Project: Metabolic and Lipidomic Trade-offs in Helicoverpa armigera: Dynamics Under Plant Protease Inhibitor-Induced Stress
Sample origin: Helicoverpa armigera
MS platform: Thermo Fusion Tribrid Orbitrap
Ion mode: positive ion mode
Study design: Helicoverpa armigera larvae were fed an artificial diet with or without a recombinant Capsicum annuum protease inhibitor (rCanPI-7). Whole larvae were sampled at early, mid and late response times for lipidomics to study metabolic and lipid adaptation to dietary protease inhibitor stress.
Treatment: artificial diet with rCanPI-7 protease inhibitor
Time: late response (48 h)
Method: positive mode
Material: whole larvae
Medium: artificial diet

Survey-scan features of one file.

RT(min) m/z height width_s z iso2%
1.30 259.204 9.4e4 42 - -
1.30 723.417 9.3e4 9 - -
1.30 390.261 8.8e4 7 - -
1.30 580.356 8.8e4 11 - -
1.30 639.248 8.8e4 15 - -
1.30 633.241 8.6e4 11 - -
1.30 488.273 8.1e4 11 - -
1.30 302.303 7.0e4 9 - -
1.30 499.263 7.0e4 13 - -
1.30 272.293 5.7e4 11 - -
1.30 491.296 4.8e4 25 - -
1.30 267.194 4.3e4 51 - -
1.33 542.246 2.8e5 15 1 -
1.33 562.347 1.4e5 13 1 -
1.33 564.363 1.2e5 13 1 -
1.33 299.256 1.0e5 16 - -
1.33 564.228 7.0e4 16 - -
1.33 558.220 5.5e4 11 - -
1.33 283.225 4.4e4 18 - -
1.33 341.230 4.2e4 18 - -
1.33 388.303 4.1e4 22 - -
1.36 315.251 9.4e5 13 1 -
1.36 313.235 6.3e5 16 1 -
1.36 252.231 2.7e5 13 1 -
1.36 649.462 2.3e5 11 1 -
1.36 261.220 2.2e5 16 - -
1.36 363.191 2.0e5 22 1 -
1.36 520.298 1.6e5 15 1 -
1.36 325.235 1.6e5 27 1 -
1.36 330.298 1.5e5 13 - -
1.36 671.443 1.3e5 13 1 -
1.36 338.266 1.0e5 16 1 -
1.36 339.287 9.4e4 11 - -
1.36 687.417 6.8e4 11 - -
1.36 783.507 6.8e4 11 - -
1.36 295.261 6.0e4 18 - -
1.36 373.292 5.0e4 9 - -
1.36 472.361 4.5e4 11 - -
1.36 270.241 4.2e4 34 - -
1.39 307.225 5.9e5 22 1 -
